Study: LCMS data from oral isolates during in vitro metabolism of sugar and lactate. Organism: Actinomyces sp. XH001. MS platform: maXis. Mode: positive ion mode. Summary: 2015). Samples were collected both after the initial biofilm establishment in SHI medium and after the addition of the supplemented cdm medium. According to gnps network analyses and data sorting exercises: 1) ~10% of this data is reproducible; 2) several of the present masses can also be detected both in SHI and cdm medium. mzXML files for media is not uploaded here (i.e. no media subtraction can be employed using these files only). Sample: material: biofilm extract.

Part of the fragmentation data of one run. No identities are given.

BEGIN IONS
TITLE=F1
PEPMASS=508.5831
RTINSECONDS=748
508.577 999
506.905 83
506.350 81
506.179 63
505.302 98
489.361 76
483.177 67
469.293 91
466.335 67
465.373 128
465.124 61
450.172 83
445.296 85
441.131 78
438.502 61
423.328 65
391.298 92
371.244 139
370.758 94
366.143 87
363.262 72
336.169 128
322.871 117
303.884 98
257.303 78
236.049 89
222.189 81
220.935 78
200.992 70
195.113 81
194.941 80
191.996 68
175.026 81
173.078 104
167.108 124
167.011 80
END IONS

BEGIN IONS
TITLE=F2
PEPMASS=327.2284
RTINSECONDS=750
327.226 999
321.214 72
311.289 92
287.317 117
286.313 171
284.303 53
284.263 47
283.261 69
283.170 63
268.098 59
266.247 55
265.248 54
260.952 53
250.261 47
242.211 47
218.113 77
215.195 56
207.167 77
147.117 64
125.092 56
123.112 69
END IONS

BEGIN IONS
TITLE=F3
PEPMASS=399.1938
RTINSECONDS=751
399.191 135
397.284 78
389.250 33
388.438 35
381.320 32
359.984 45
357.986 51
355.948 25
340.746 50
336.227 52
335.206 36
332.929 42
319.202 37
301.022 45
284.142 42
234.194 32
233.190 28
217.156 33
213.049 32
212.054 30
200.950 32
193.167 22
184.071 46
177.985 51
177.165 50
174.127 28
174.106 60
173.119 157
172.115 999
158.970 38
119.085 26
118.044 31
116.051 212
END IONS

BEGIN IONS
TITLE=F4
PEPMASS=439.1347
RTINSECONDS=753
437.377 69
437.325 113
437.238 111
436.799 105
436.389 71
423.303 65
402.199 120
401.188 251
400.186 164
399.194 456
381.161 113
366.291 107
357.150 101
355.317 81
328.218 71
310.307 348
301.903 89
254.853 138
250.056 83
240.269 65
226.950 95
208.102 116
205.212 69
204.083 99
174.114 97
173.117 197
172.929 87
172.116 999
171.112 89
158.967 116
135.114 89
117.050 111
116.085 77
116.053 233
END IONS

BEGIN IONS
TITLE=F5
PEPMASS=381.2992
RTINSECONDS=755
381.297 999
379.182 51
364.355 83
335.061 49
268.020 45
265.080 44
262.252 55
239.240 47
231.171 51
230.149 95
174.116 72
172.110 67
168.989 78
129.065 54
127.117 67
109.100 50
105.068 84
END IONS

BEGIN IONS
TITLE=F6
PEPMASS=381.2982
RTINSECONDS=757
381.300 999
379.312 72
379.252 68
376.756 52
362.341 56
361.251 97
339.186 108
320.035 59
319.188 52
315.229 142
298.063 84
281.135 92
274.979 93
265.264 90
264.271 84
242.927 81
239.234 79
236.233 47
184.074 74
177.974 92
174.984 74
174.119 68
160.005 56
150.124 169
133.070 92
121.104 115
109.104 120
END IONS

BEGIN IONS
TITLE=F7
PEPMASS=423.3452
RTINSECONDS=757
423.345 999
421.341 206
421.288 68
421.226 62
421.181 63
412.288 78
411.275 128
394.257 71
384.217 68
341.199 63
327.217 73
307.022 62
300.295 107
295.280 68
293.003 106
282.270 164
269.159 93
256.215 91
242.245 75
241.109 70
229.105 63
224.079 80
217.188 67
216.926 70
206.103 97
203.176 78
191.004 67
172.113 114
161.972 67
157.086 84
155.082 73
151.147 86
126.035 83
123.117 67
115.965 97
96.048 84
END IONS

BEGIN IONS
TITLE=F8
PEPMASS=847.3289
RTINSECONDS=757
847.327 95
659.214 29
473.106 55
472.113 29
471.102 47
459.117 36
458.124 142
457.125 403
456.132 185
455.129 999
452.518 27
415.187 21
397.162 21
396.158 23
395.163 60
354.103 55
353.110 20
352.105 106
286.034 42
268.028 31
184.073 33
173.119 28
172.115 233
156.139 114
129.149 23
128.142 42
116.053 61
END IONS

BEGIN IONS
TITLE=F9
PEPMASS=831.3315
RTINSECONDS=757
788.081 33
782.493 32
775.542 36
773.520 35
650.572 43
648.526 32
648.478 35
647.505 36
551.492 31
517.245 31
473.095 32
457.129 35
456.116 37
443.121 58
442.132 95
441.130 595
440.134 185
439.133 999
438.501 38
420.953 31
415.188 72
358.860 32
353.141 36
294.941 31
285.026 64
216.930 31
204.086 63
184.073 227
173.111 43
172.115 407
147.117 31
146.982 88
141.150 33
140.144 53
129.072 33
116.054 226
END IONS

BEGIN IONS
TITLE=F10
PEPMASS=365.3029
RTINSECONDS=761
365.302 999
363.288 63
363.247 40
327.123 46
325.286 40
325.226 47
323.293 43
319.195 42
299.274 50
273.262 52
264.264 52
261.254 50
255.222 42
241.192 43
239.178 53
226.953 38
222.220 37
199.148 52
184.075 139
177.157 46
175.145 42
175.087 67
173.125 40
161.137 48
159.118 82
157.101 56
145.099 90
143.084 47
133.102 50
130.078 52
124.998 37
124.123 46
119.082 38
117.071 53
115.056 52
95.085 62
END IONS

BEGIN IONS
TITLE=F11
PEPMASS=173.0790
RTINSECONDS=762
173.078 999
160.103 105
147.093 94
142.963 120
135.103 129
134.099 149
END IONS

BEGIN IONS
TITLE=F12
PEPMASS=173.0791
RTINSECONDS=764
173.079 999
171.099 103
163.956 57
159.095 160
145.072 94
92.045 119
END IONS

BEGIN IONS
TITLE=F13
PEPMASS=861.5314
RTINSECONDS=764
801.504 129
798.456 127
793.542 139
727.566 127
726.560 683
725.558 999
679.613 139
678.539 132
667.483 288
666.476 144
654.586 132
586.234 134
544.434 144
543.499 271
542.487 408
523.612 211
522.591 261
520.501 122
495.574 181
489.264 152
483.820 127
471.130 169
471.102 268
467.350 139
450.054 157
433.266 139
430.921 122
405.904 159
300.004 142
270.975 159
227.223 122
226.952 147
185.074 147
184.071 144
146.985 316
133.100 169
END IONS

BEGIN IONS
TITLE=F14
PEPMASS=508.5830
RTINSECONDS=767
508.579 999
506.570 56
506.453 43
505.075 35
502.172 41
497.233 44
475.322 69
471.356 44
471.093 53
469.371 37
465.318 43
459.771 44
426.327 60
421.227 53
415.158 63
392.362 56
381.329 58
371.882 62
353.901 36
351.323 69
343.791 54
311.309 66
302.917 57
301.084 69
296.098 56
270.311 64
264.275 106
262.907 66
250.257 61
238.908 42
222.221 49
196.916 62
194.117 53
180.963 70
173.128 54
END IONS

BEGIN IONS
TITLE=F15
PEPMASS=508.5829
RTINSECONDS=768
508.581 999
506.538 62
506.503 61
506.458 59
506.171 53
492.558 75
478.473 56
469.349 69
468.204 53
429.291 68
421.786 93
412.790 72
397.139 64
389.199 67
381.348 60
351.181 62
346.216 52
339.179 77
326.220 68
287.235 64
284.334 67
270.977 69
270.305 75
265.271 57
256.289 62
238.253 109
228.964 64
224.147 84
215.160 72
214.169 60
209.854 53
175.954 75
175.147 61
171.110 86
END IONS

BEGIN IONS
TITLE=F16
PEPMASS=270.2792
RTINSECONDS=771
270.279 999
267.274 113
231.176 128
230.212 77
229.205 125
209.131 62
205.081 87
199.142 102
184.890 151
173.122 96
170.085 68
159.118 66
145.103 100
134.997 64
131.096 66
119.085 113
109.102 98
95.086 87
END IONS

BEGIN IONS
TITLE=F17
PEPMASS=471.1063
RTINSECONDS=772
471.106 999
469.551 22
469.462 30
469.353 68
469.297 22
468.533 54
468.448 42
468.310 26
432.087 23
418.038 22
402.810 26
400.891 22
368.263 22
336.943 25
319.227 31
288.182 22
288.037 21
287.038 52
286.039 29
270.800 29
270.017 31
269.021 29
268.966 28
268.030 29
264.930 24
238.161 27
200.955 39
175.110 27
173.114 23
172.116 330
167.995 37
160.088 27
152.016 29
121.100 21
117.054 24
116.052 148
END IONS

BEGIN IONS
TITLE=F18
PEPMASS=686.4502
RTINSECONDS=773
686.451 999
684.599 132
684.404 147
683.427 123
682.927 288
659.866 165
647.001 129
645.417 162
620.518 171
619.529 144
618.505 204
552.862 156
547.871 135
547.838 141
523.510 135
449.286 150
424.270 135
404.930 195
378.345 162
378.163 165
350.245 132
339.283 168
327.832 153
323.254 162
319.302 123
283.200 123
277.098 204
265.264 132
232.999 192
228.229 189
226.950 150
217.106 135
190.922 135
186.137 126
184.074 276
150.127 156
END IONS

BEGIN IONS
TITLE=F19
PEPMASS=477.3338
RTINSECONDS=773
477.334 999
475.408 378
475.321 969
475.091 686
474.502 253
474.412 244
463.370 244
459.344 293
444.154 154
437.161 199
436.271 194
435.153 189
433.275 174
420.814 159
413.307 278
409.166 184
408.311 383
390.374 204
361.867 219
288.077 224
270.975 219
269.224 358
268.033 268
251.052 338
241.276 214
200.958 174
186.879 214
175.118 323
167.067 174
150.133 378
133.100 313
116.051 308
END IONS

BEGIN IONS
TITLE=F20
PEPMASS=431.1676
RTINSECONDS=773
431.165 999
428.428 23
382.238 20
339.153 18
318.112 18
316.120 32
245.085 61
241.128 18
230.074 37
229.075 119
228.078 110
227.121 27
227.077 880
226.950 90
205.087 20
204.091 25
201.088 23
194.189 18
174.103 20
173.118 59
172.116 262
168.118 19
167.992 21
158.967 21
148.026 25
139.130 18
136.113 22
122.107 24
118.052 24
116.053 162
END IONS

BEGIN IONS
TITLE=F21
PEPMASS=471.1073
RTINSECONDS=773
471.105 999
469.556 82
469.441 84
469.357 99
468.546 180
467.535 94
451.474 74
451.305 91
434.166 66
433.149 212
432.422 69
432.170 168
431.164 570
426.294 76
358.054 101
300.194 71
290.030 67
288.250 92
276.846 119
269.871 81
269.181 71
268.017 77
265.047 87
253.052 87
245.087 89
227.077 156
209.131 77
205.155 72
200.951 123
187.110 72
175.150 77
173.128 76
172.116 321
170.096 111
158.962 92
116.052 219
END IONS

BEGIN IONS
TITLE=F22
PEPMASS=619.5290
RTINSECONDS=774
619.526 999
617.562 81
617.509 92
617.460 41
616.558 64
616.499 31
558.002 127
541.011 60
540.004 190
495.997 40
477.987 103
475.990 78
457.978 31
455.985 37
415.974 32
413.975 40
393.973 108
369.972 38
353.953 40
351.957 69
349.967 44
323.249 64
308.929 31
289.942 31
269.936 39
265.943 46
256.088 32
208.085 58
206.080 46
205.988 33
204.082 44
173.118 34
172.115 37
168.002 44
147.018 35
117.061 31
END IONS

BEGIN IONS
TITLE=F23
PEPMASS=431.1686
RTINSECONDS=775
431.166 791
245.089 42
229.072 48
228.080 86
227.077 999
226.950 70
174.114 36
173.115 31
172.115 211
116.052 117
END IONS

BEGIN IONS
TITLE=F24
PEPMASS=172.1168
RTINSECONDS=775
172.116 999
158.082 418
135.105 581
134.092 479
128.059 662
116.048 387
END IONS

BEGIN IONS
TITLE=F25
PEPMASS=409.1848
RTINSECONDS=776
206.084 31
205.089 45
204.087 303
184.071 24
174.112 39
173.119 75
172.115 999
118.071 20
116.053 134
END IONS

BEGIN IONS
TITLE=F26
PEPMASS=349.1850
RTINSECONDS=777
349.182 999
347.299 50
347.183 29
345.793 27
333.191 30
333.140 36
311.227 25
280.891 34
264.265 160
256.263 33
239.234 44
221.225 43
212.120 26
187.146 40
184.985 27
184.073 262
172.994 50
133.107 38
128.144 24
125.002 33
113.079 39
98.984 30
95.083 44
END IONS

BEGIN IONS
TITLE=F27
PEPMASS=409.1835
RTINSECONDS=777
407.365 104
407.300 39
407.176 44
377.297 38
372.292 44
370.286 48
370.263 38
369.278 110
341.779 34
336.323 181
319.301 107
302.290 41
301.286 45
264.270 39
206.092 52
205.195 45
205.097 41
205.013 44
204.088 189
186.126 39
185.079 39
184.070 93
175.113 41
174.114 60
173.116 65
172.114 999
166.060 47
162.139 44
153.130 41
143.068 48
142.070 57
137.130 39
121.101 55
116.053 171
114.089 45
109.099 38
END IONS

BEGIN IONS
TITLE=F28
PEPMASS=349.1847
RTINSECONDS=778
349.184 999
347.316 41
329.290 32
322.264 31
305.288 49
305.135 35
271.239 21
265.275 40
264.707 24
264.267 166
236.900 33
224.165 49
194.192 36
185.074 48
184.073 158
170.065 45
167.995 45
166.068 45
125.003 49
123.117 25
119.085 56
105.076 44
END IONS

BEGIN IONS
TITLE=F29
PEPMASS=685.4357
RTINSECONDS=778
685.435 999
682.640 108
650.610 89
641.566 89
626.447 89
620.906 212
619.840 82
619.517 158
617.512 372
616.159 80
566.876 99
559.169 96
547.848 82
543.376 82
536.283 101
516.105 85
515.450 99
461.363 83
417.294 85
411.311 130
350.245 89
339.289 115
337.270 87
336.929 123
326.864 94
303.884 83
282.274 82
275.190 94
270.980 85
229.141 94
217.106 82
211.208 78
184.080 96
164.013 101
150.130 102
135.001 80
END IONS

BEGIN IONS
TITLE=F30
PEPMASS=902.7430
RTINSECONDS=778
900.775 78
899.812 62
835.641 59
796.630 59
784.276 70
780.544 59
773.511 70
768.466 57
720.780 63
679.826 64
670.492 63
632.559 60
599.492 60
523.590 64
496.560 69
495.567 560
494.565 999
478.325 65
473.727 56
466.532 69
465.322 60
449.354 66
431.194 104
409.186 60
327.062 59
319.227 70
296.999 65
226.951 75
184.066 56
173.123 68
172.117 64
172.009 66
158.965 84
146.977 71
136.113 65
119.091 83
END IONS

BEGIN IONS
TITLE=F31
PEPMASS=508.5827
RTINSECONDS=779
508.579 999
506.475 34
506.395 21
506.322 26
506.229 170
505.442 22
505.405 26
492.535 21
491.485 29
487.012 22
483.068 29
475.482 29
471.103 42
469.350 29
465.372 24
443.333 21
424.115 32
379.313 26
334.110 35
301.136 32
275.091 26
274.114 24
270.314 36
256.307 22
254.288 24
250.252 22
246.079 26
241.270 34
227.070 31
174.992 25
172.992 54
172.112 28
168.000 31
155.064 23
117.056 29
116.048 39
END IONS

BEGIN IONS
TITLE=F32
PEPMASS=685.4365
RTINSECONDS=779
685.434 999
683.610 50
683.448 56
682.443 46
644.002 56
638.559 46
635.360 55
624.431 46
620.513 49
616.543 60
615.433 47
494.567 56
473.337 78
472.345 48
466.206 46
442.260 65
411.169 57
408.100 51
350.254 64
336.231 63
317.207 61
313.278 56
312.331 58
297.194 50
283.281 73
281.929 47
265.958 50
240.260 63
226.944 49
185.115 45
184.074 71
151.132 71
150.125 105
136.111 51
135.003 72
95.084 70
END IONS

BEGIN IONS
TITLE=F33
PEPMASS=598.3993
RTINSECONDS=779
598.396 999
596.882 38
596.599 33
596.508 37
596.396 36
596.314 39
595.481 44
595.378 34
510.397 33
462.878 33
411.387 38
393.905 32
340.342 36
331.069 37
298.276 51
297.283 164
295.184 34
284.270 42
283.260 79
279.149 32
266.251 38
265.264 33
265.258 55
264.266 53
247.239 57
224.242 39
208.110 35
200.948 63
178.173 39
161.014 41
158.965 41
150.052 33
149.127 36
133.093 41
123.116 35
103.066 39
END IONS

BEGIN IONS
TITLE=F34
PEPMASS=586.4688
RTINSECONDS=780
586.467 999
584.452 103
583.442 93
568.488 94
544.467 77
521.390 96
501.333 96
455.980 86
451.165 86
421.222 105
420.232 82
419.218 218
385.161 81
379.911 82
377.304 91
349.188 96
312.922 105
301.174 84
285.299 158
284.295 546
241.267 76
237.093 105
226.953 77
215.134 134
204.088 81
202.119 101
188.100 93
174.127 79
173.128 84
173.078 76
172.118 81
165.016 82
158.955 94
150.128 89
135.006 113
102.094 79
END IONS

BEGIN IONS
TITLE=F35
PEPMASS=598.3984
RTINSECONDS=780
598.397 999
596.459 109
595.590 105
595.476 90
595.442 157
595.313 61
578.562 102
577.575 88
576.564 68
576.302 70
563.351 66
463.936 65
435.299 70
312.321 88
310.312 67
298.279 167
297.280 283
285.298 73
285.180 78
283.261 183
282.280 121
266.264 80
265.256 183
247.236 87
213.180 72
205.155 85
200.953 69
182.156 65
172.116 62
170.161 70
158.965 66
150.128 82
149.127 73
125.130 65
116.057 63
107.085 78
END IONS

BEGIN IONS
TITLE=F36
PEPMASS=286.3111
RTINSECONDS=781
286.310 999
284.327 61
284.287 89
273.127 83
271.249 56
269.109 63
268.265 84
268.102 69
266.244 40
239.148 68
191.172 41
189.158 68
161.079 48
159.115 86
145.132 144
144.087 116
END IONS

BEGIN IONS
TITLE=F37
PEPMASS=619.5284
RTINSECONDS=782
619.527 999
617.569 78
617.511 93
617.413 44
616.561 38
616.449 27
558.016 114
541.004 42
540.009 155
494.029 55
477.992 114
475.992 55
457.981 65
456.991 35
455.983 52
433.988 38
415.967 29
411.980 40
395.972 32
393.973 77
391.981 27
353.960 28
351.962 51
329.952 41
324.260 38
323.259 119
289.940 38
274.931 44
269.936 44
267.942 29
250.973 42
213.119 33
206.009 38
191.968 28
168.002 28
150.128 44
END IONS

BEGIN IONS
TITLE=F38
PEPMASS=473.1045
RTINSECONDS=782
473.101 879
471.364 65
471.330 62
471.271 112
471.105 999
470.799 77
470.527 75
470.428 80
470.397 67
455.331 105
435.372 90
434.353 95
433.296 70
432.977 62
431.301 73
430.256 67
426.372 103
425.317 62
409.332 77
407.325 73
363.175 85
310.319 93
286.037 92
270.967 78
233.057 63
200.950 77
177.038 80
174.128 127
173.116 158
173.083 83
172.116 547
136.009 75
129.153 113
128.144 97
117.844 73
116.053 272
END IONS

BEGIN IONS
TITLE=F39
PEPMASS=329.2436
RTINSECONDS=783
329.240 999
309.230 66
304.289 80
289.248 104
287.322 54
287.292 58
286.279 165
285.281 92
284.774 44
283.194 85
271.236 51
268.299 104
268.268 82
264.225 70
263.194 71
261.130 56
251.260 93
249.145 58
217.188 66
172.121 88
135.115 105
119.089 85
119.070 73
114.089 95
112.123 82
END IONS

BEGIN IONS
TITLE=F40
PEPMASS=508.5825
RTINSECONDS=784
508.579 999
507.073 89
506.471 27
506.394 20
506.081 57
505.061 40
500.158 24
492.543 26
466.348 19
465.339 33
464.370 23
442.132 22
441.136 22
438.315 19
381.336 23
360.200 19
319.135 25
315.197 24
284.334 20
283.278 20
271.315 23
270.320 64
256.295 23
243.138 22
242.291 26
207.104 26
175.114 42
174.112 80
173.117 153
173.080 54
172.115 400
166.125 25
118.047 48
117.055 36
116.053 74
END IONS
